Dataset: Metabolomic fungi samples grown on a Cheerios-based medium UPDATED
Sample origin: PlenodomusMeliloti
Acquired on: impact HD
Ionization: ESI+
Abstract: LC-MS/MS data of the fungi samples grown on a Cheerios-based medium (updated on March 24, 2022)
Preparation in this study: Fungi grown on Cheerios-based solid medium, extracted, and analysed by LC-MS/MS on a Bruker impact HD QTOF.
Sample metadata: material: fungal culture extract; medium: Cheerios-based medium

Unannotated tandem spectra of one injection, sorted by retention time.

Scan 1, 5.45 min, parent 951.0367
strong (>30%): 277.1559 445.2449 346.1767 638.3875
medium (5-30%): 360.1924 278.1575 199.1085 446.2481 539.3178 542.2953 639.3906 841.4800 397.2442 347.1811 756.4272 459.2628 318.1803 912.5232 842.4831 601.3318 468.2817 84.0813

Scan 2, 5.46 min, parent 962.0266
strong (>30%): 840.4297 445.2435 346.1740 277.1562 841.4292 446.2507
medium (5-30%): 542.2968 638.3879 481.2435 349.1620 360.1935 459.2591 958.6345 318.1782 732.4075 123.0437 457.2404 347.1809 608.3779 756.4232 267.1196 341.1544

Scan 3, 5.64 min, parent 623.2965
strong (>30%): 177.0663 146.0242 264.0667 540.0054
medium (5-30%): 236.0727 477.9899 620.4406 558.0209 178.0700 393.9715 274.1911 273.1845 265.0707 455.9875 475.9919 331.9527 147.0277 189.1651 239.1207
weak (<5%): 187.1481 621.4442 208.0785

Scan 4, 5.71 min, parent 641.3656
strong (>30%): 351.1784 313.1775
medium (5-30%): 352.1818 314.1814 355.2825
weak (<5%): 123.0416 369.1904 267.1239 189.1675

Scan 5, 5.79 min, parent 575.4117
strong (>30%): 575.4129
medium (5-30%): 123.0416 181.0842 329.1605 197.0801 137.0586 573.3502 183.0609 237.1096 123.0814 573.4148 223.0968 255.1228 97.0668 195.0997 313.1695 251.1258 161.1336 343.1692
weak (<5%): 573.2794 209.0814 179.1059

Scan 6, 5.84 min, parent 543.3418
strong (>30%): 407.2413 543.3412
medium (5-30%): 408.2462 237.1110 123.0403 255.1194 487.2768 181.0833 253.1088 267.1214 209.0850 163.0751 197.0807 211.0975 295.1497 221.1123 139.1117 283.1183 353.1902 253.1416 251.1299 281.1054

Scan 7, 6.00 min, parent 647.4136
strong (>30%): 647.4147 351.1796 319.2256
medium (5-30%): 352.1837 349.1618 320.2310 255.1219 321.2379 369.1883 123.0422 181.0870 197.0779 329.1573 253.1402 645.3536 123.0807 183.0636
weak (<5%): 207.1003 645.4587 137.0583 253.1032 645.4173

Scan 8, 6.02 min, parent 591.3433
strong (>30%): 146.0244 177.0665 280.0612 252.0662
medium (5-30%): 281.0652 178.0702 224.0714 147.0276 589.4265 253.0703 255.1155
weak (<5%): 123.0419 311.1056 298.0720 501.2913 237.1102

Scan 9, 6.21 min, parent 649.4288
strong (>30%): 351.1780 649.4294 321.2405
medium (5-30%): 352.1839 369.1887 322.2432 329.1590 123.0426 181.0837
weak (<5%): 647.4460 370.1940 339.2530 209.0782 647.3959 193.0828 353.1576

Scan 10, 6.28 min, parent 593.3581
strong (>30%): 146.0244 279.1585 177.0668 590.3665 280.0623 591.3687
medium (5-30%): 252.0659 407.2409 280.1625 123.0414 323.1466 266.1520 151.0766 235.1316 279.1203 408.2476 138.0664 181.0843 165.0889 137.0595 255.1188 123.0807

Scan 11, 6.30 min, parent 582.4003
strong (>30%): 232.1342 276.1236 230.1181 322.1296 294.1342 304.1188
medium (5-30%): 248.1293 204.1387 202.1237 233.1371 258.1143 277.1255 231.1212 169.0497 302.1028 260.1288 323.1336 278.1395 203.1082 179.0351 378.1921 136.0768

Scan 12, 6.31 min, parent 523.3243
strong (>30%): 521.3089 523.3238
medium (5-30%): 465.2470
weak (<5%): 146.0250 466.2501

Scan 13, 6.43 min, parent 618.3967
strong (>30%): 618.3976 616.3824 540.0062
medium (5-30%): 615.4568 477.9874 560.3190 123.0418 329.1577 616.4582 562.3333 209.0786 476.0038 181.0843 197.0786 137.0574 337.2363 253.1060 193.0842 558.0198 164.0790 255.1239 179.1048

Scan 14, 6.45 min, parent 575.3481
strong (>30%): 146.0243 177.0668 264.0666 236.0717
medium (5-30%): 178.0698 147.0275 265.0685 208.0761 237.0748

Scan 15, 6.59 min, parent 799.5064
strong (>30%): 799.5066 407.2404
medium (5-30%): 488.2979 663.4100 408.2436 279.1583 489.3028 664.4088
weak (<5%): 219.1230 137.0583 184.0730 151.0729 181.0837 360.2195 195.0980 123.0437 253.1069 409.2487 197.0769 397.1838 255.1199 223.0943

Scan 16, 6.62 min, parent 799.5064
strong (>30%): 799.5065 407.2404 488.2976
medium (5-30%): 663.4085 408.2449 489.2997
weak (<5%): 123.0415 151.0737 664.4168 209.0792 137.0588 197.0802 251.1315 181.0819 219.1228 253.1066 267.1211 184.0743 255.1210 490.3085 279.1560 323.1494

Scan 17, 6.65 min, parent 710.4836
strong (>30%): 330.1348 284.1291 376.1394 302.1398 348.1452 386.1950 286.1443 358.2026
medium (5-30%): 374.1246 312.1240 404.2102 256.1331 394.1513 314.1394 387.2002 331.1387 179.0350 358.1268 303.1438 332.1469 377.1457 450.2124

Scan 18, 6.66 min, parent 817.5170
strong (>30%): 817.5172
medium (5-30%): 123.0425
weak (<5%): 137.0580 237.1139 181.0843 814.5289 195.1008 443.2254 255.1226 293.1376 239.0904 197.0788 369.1896 399.2051 471.2179 269.1411 251.1261 279.1211 459.2187 193.0806 815.5029 223.0938

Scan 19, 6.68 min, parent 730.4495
strong (>30%): 730.4492
medium (5-30%): 674.3882 676.3998
weak (<5%): 279.1574 727.4869 181.0835 672.4435 329.1574 477.3160 675.3884 728.4880 209.0793 385.1848 197.0802 237.1123 255.1204 295.1499 123.0403 677.4073 369.1912 612.4235 618.3250

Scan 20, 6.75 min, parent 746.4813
strong (>30%): 746.4811 744.4658
medium (5-30%): 690.4191
weak (<5%): 685.4773 688.4003 123.0420

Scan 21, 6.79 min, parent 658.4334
strong (>30%): 658.4308
medium (5-30%): 292.1554 598.4090 289.1442 607.3459 486.2838 274.1448 317.1388 246.1501 279.1562 391.2146 215.0724 599.4140 546.3032 310.1655 363.2180 228.1395
weak (<5%): 538.3903 293.1596 426.2620 123.0417 137.0585

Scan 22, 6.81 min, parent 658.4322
strong (>30%): 658.4307
medium (5-30%): 598.4072 292.1532 274.1430 181.0851 207.1007 123.0425 246.1508 295.1530 283.1510 329.1565 599.4221 137.0575 228.1394 209.0771 237.1107 546.3021 193.0862 195.1010 223.0960 197.0793 369.1897

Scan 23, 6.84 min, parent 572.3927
strong (>30%): 572.3934 177.0674 146.0247 123.0427 237.1106 461.2978 195.1003 255.1202 329.1562 197.0808
medium (5-30%): 137.0582 181.0835 264.0695 248.1290 460.2664 209.0790 400.2476 223.0956 236.0728 512.3730 267.1193 179.0686

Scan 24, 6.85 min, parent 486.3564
strong (>30%): 486.3565 374.2310
medium (5-30%): 209.0783 123.0411 375.2333 262.1064 181.0847
weak (<5%): 251.0918 193.0864 197.0789 235.1314 195.1003 251.1221 267.1211 223.0939 183.0639 263.1195 237.1112 137.0592 193.1246 163.0732 297.1328

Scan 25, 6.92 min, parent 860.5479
strong (>30%): 860.5480
medium (5-30%): 858.5339
weak (<5%): 804.4852 805.4861

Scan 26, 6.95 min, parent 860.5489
strong (>30%): 860.5490
medium (5-30%): 858.5340
weak (<5%): 804.4870 805.4886

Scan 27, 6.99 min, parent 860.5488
strong (>30%): 860.5488 858.5342
medium (5-30%): 415.1768 527.3015 471.2381
weak (<5%): 804.4866 528.3047 416.1798 802.4703 563.2333 581.2441 800.5306 731.4141

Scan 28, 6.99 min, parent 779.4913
strong (>30%): 779.4915
medium (5-30%): 777.4769
weak (<5%): 723.4261 295.1188 721.4128 776.5235 724.4308 255.1224 722.4115

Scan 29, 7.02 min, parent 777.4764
strong (>30%): 777.4756
medium (5-30%): 774.5125 775.5153
weak (<5%): 721.4124 723.4240 714.4939 722.4147 295.1179 334.1665 255.1212 123.0405 279.1579 715.4938 195.0990 724.4316 277.1063 647.3397 197.0771 649.3553 209.0777 181.0833 306.1679

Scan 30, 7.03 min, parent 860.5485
strong (>30%): 860.5490
medium (5-30%): 858.5310 123.0419
weak (<5%): 804.4970 209.0804 137.0582 197.0794 195.1012 255.1211 295.1488 471.2358 415.1851 385.1839 181.0835 527.2943 311.1451 267.1195 800.5255 223.0960 499.2562 269.1388 179.0704

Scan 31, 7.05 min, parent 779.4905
strong (>30%): 779.4908
medium (5-30%): 777.4763
weak (<5%): 723.4286 295.1193 724.4249 776.5142 123.0416 255.1182 197.0781 277.1094 649.3575 721.4163 259.0965 381.1895 195.0988 725.4302 223.0930 137.0590 407.2384 329.1548 279.1613 209.0788

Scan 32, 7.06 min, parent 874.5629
strong (>30%): 874.5632 872.5485

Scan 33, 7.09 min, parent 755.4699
strong (>30%): 755.4703
weak (<5%): 699.4085 123.0418 181.0839 753.4482 700.4153 255.1185 197.0779 209.0788 184.0731 223.0954 383.1724 267.1209 295.1532 251.1239 385.1808 193.0835 411.2018 179.0685 395.1689 237.1125 137.0571

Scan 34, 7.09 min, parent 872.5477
strong (>30%): 872.5486
medium (5-30%): 813.5493 812.5295
weak (<5%): 605.4026 390.1915 814.5599 123.0424 181.0842 372.1817 344.1843 791.4851 255.1213 209.0796 195.0985 225.0760 869.5842 237.1120 326.1724 599.4732 253.1067 606.4070 223.0925

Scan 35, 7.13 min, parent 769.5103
strong (>30%): 333.0976 269.0818 767.4653 315.0877 123.0431 445.2236 379.1026 389.1607 351.1082 371.1495 343.1546 417.2274 181.0849 137.0585 287.0927 315.1608
medium (5-30%): 209.0791 221.1131 435.1628 421.2535 519.2942 305.1008

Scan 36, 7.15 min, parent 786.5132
strong (>30%): 786.5131
medium (5-30%): 346.1667 726.4941 727.5020 735.4293 318.1706 300.1622
weak (<5%): 417.2282 137.0591 343.1561 269.0799 328.1566 255.1216 445.2244 614.3629 181.0841 347.1718 364.1790 519.2979 253.1051 728.5040 254.1535

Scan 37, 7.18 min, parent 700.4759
strong (>30%): 700.4761
medium (5-30%): 320.1495 640.4550 528.3331 641.4586 588.3506
weak (<5%): 302.1409 123.0421 256.1342 274.1454 181.0839 321.1535 137.0574 255.1196 209.0796 223.0939 292.1540 385.1857 589.3564 237.1099 416.2081 195.0993

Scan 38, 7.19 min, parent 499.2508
strong (>30%): 181.0511 123.0421 137.0575 181.0837 237.1095 209.0765 195.0993 255.1230 179.0703 253.1049
medium (5-30%): 295.1507 267.1203 193.0840 197.0793 223.0938 499.2521 121.0642 239.1262 179.1031 497.2758 109.0648 369.1895

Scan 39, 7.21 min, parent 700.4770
strong (>30%): 700.4757
medium (5-30%): 640.4541 123.0424 588.3508 320.1509 137.0581 641.4540 197.0788 311.1457 255.1191 528.3318
weak (<5%): 195.0996 529.3353 209.0788 341.1593 181.0851 329.1575 397.1849 274.1466 193.0839 237.1124 223.0966

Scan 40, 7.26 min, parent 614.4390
strong (>30%): 614.4401
medium (5-30%): 502.3149 329.1590 123.0434 137.0576 195.1005 253.1084 295.1508 503.3183 181.0833 341.1577 612.5344 390.1902 311.1488 209.0779 313.1646 237.1139
weak (<5%): 197.0798 223.0950 239.1271 193.0831 183.0638

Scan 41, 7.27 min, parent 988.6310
strong (>30%): 988.6313
medium (5-30%): 986.6136
weak (<5%): 932.5634 197.0776 123.0422 655.4910

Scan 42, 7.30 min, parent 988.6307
strong (>30%): 988.6314 986.6163
weak (<5%): 123.0430 932.5637

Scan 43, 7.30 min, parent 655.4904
strong (>30%): 655.4902
medium (5-30%): 319.2261 123.0421 209.0781 137.0584 339.2915 237.1097 375.2525 181.0836 255.1238 197.0798 295.1505 329.1556 223.0963
weak (<5%): 195.0999 653.4856 341.1565 179.0694 337.2727 323.1480 313.1669 311.1495

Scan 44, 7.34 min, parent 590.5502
strong (>30%): 308.2957
medium (5-30%): 326.3076 309.2982 327.3110 123.0423
weak (<5%): 329.1588

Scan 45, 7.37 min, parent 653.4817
strong (>30%): 653.4837
medium (5-30%): 317.2081 123.0421
weak (<5%): 181.0846 237.1106 209.0804 371.2409 373.2370 255.1217 183.0637 295.1532 323.1524 223.0954 253.1066 353.1600 313.1626 329.1584 397.1873 193.0870 367.1762 281.1418 351.1743

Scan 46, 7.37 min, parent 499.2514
strong (>30%): 123.0420 237.1115 181.0853 255.1213 179.0699 209.0813 137.0566 197.0787 251.1254 195.0997 177.0887
medium (5-30%): 223.0965 235.1306 124.0501 309.1688 499.2508 369.1907 497.2744 253.1053 193.0856 121.0632 179.1067

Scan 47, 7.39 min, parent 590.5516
strong (>30%): 308.2962
medium (5-30%): 326.3063 309.2989
weak (<5%): 123.0424 327.3092 329.1600 255.1210

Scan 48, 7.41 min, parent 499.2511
strong (>30%): 123.0417 181.0846 195.0997 237.1101 137.0588 253.1057 255.1217 295.1540 499.2540 179.1054
medium (5-30%): 223.0954 251.1257 179.0689 183.0642 235.1331 193.0820 369.1907 325.1630 221.1166 309.1700 177.0898 197.0823

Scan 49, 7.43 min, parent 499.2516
strong (>30%): 123.0436 181.0833 237.1106 221.1179 267.1221 253.1059 255.1232 179.0696 197.0809 195.1009 137.0573 223.0930 251.1255 497.4179 121.0626 295.1523 309.1700 497.2703 183.0627 253.1399
medium (5-30%): 307.1512 193.0865

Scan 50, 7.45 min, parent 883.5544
strong (>30%): 883.5538
weak (<5%): 123.0427 197.0813 211.0943 255.1188 181.0857 881.5341 309.1697 281.1414 209.0832 239.0907 179.1044 828.4902 827.5051 239.1226 253.1058 297.1324 341.1670 137.0569 291.1570 369.1906 235.1315

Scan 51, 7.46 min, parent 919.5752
strong (>30%): 919.5748
weak (<5%): 863.5153 864.5152 916.6100 917.6166 123.0425

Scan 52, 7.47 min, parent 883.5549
strong (>30%): 883.5536
weak (<5%): 237.1126 123.0447 827.4983 209.0810 254.0842 223.0979 881.5405 181.0853 137.0600 267.1253 281.1005 255.1222 351.1801 283.1185 467.2197 253.1432 251.1259 443.2225 483.2422 329.1571 881.7013

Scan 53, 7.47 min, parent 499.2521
strong (>30%): 123.0423 497.4178 255.1214 137.0594 181.0841 237.1097 223.0960 209.0814
medium (5-30%): 195.0992 121.0624 253.1093 197.0773 309.1705 193.0840 499.2507 369.1911 497.2776 295.1508 253.1411 293.1391 251.1271 235.1298

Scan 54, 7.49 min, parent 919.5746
strong (>30%): 919.5740
weak (<5%): 863.5110 916.6090 917.6179 864.5110 123.0425 915.6094 279.1572 209.0782

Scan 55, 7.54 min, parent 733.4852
strong (>30%): 733.4854
medium (5-30%): 279.0860 730.5216 673.4628 297.0975 731.5277 674.4680 255.1218 261.0782 123.0421 137.0565 181.0844 353.1605 233.0814 197.0795 621.3622 237.1091
weak (<5%): 561.3392 193.0866 387.1992 223.0933 329.1574

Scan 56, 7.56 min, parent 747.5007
strong (>30%): 747.5013
medium (5-30%): 745.4886
weak (<5%): 197.0791 255.1208 691.4413 385.1804 137.0576 195.1007 181.0834 123.0421 745.5855 387.1964 223.0962 329.1573 399.1959 267.1207 183.0661 313.1631 441.2022 249.1103 251.0900 401.1812

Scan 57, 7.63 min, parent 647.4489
strong (>30%): 647.4490
medium (5-30%): 535.3246 123.0432 536.3267 329.1594 195.0987
weak (<5%): 255.1246 137.0586 537.3411 209.0788 197.0798 193.0834 645.5105 423.2002 213.0767 183.0640 271.1144 295.1527 223.0930 267.1226 367.1700 341.1583

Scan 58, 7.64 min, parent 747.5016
strong (>30%): 747.5016 251.0921
medium (5-30%): 687.4800 744.5418 269.1028 635.3783 745.5452 205.0872 688.4995 575.3537 197.0795 123.0422
weak (<5%): 223.0974 463.2334 255.1215 233.0817 181.0844 252.0946 576.3615 385.1843 329.1609 195.1006

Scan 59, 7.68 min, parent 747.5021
strong (>30%): 747.5026
medium (5-30%): 269.1028 744.5392 251.0930 687.4819 745.5427 575.3564 688.4871 233.0836
weak (<5%): 205.0869 270.1054 635.3806 223.0961 684.5135 252.0956 385.1869 123.0429 627.4604 308.1494 137.0580 515.3354 255.1195

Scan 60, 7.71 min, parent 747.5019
strong (>30%): 747.5018 744.5393
medium (5-30%): 251.0912 745.5422 269.1031 687.4799 123.0427 688.4903 575.3552 255.1207 237.1083 233.0809 387.1997
weak (<5%): 308.1467 205.0862 252.0940 403.2007 270.1056 635.3757 223.0946 195.1003 329.1587

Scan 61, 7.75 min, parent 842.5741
strong (>30%): 842.5744
medium (5-30%): 346.1655 782.5565 783.5586
weak (<5%): 300.1606 364.1751 347.1709 670.4279 123.0414 318.1731 730.4479 328.1514 209.0794 272.1656 722.5359 181.0845 784.5645 329.1573 237.1116 223.0967 267.1218 295.1542

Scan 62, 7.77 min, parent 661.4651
strong (>30%): 661.4645
medium (5-30%): 225.0767 549.3392 601.4439 658.5015 489.3182 659.5037
weak (<5%): 602.4451 550.3407 207.0671 161.0598 179.0705 437.2199 377.1973 226.0783 123.0411 243.0862 197.0783 255.1219 329.1576 490.3204 546.3785

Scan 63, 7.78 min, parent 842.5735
strong (>30%): 842.5731
medium (5-30%): 346.1670 123.0426 782.5536 783.5777 181.0848 784.5785 195.0992 281.1376 761.6014
weak (<5%): 237.1111 209.0791 649.4803 255.1218 425.2117 762.6029 300.1631 179.0700 387.1972 197.0806 443.2272 671.4318
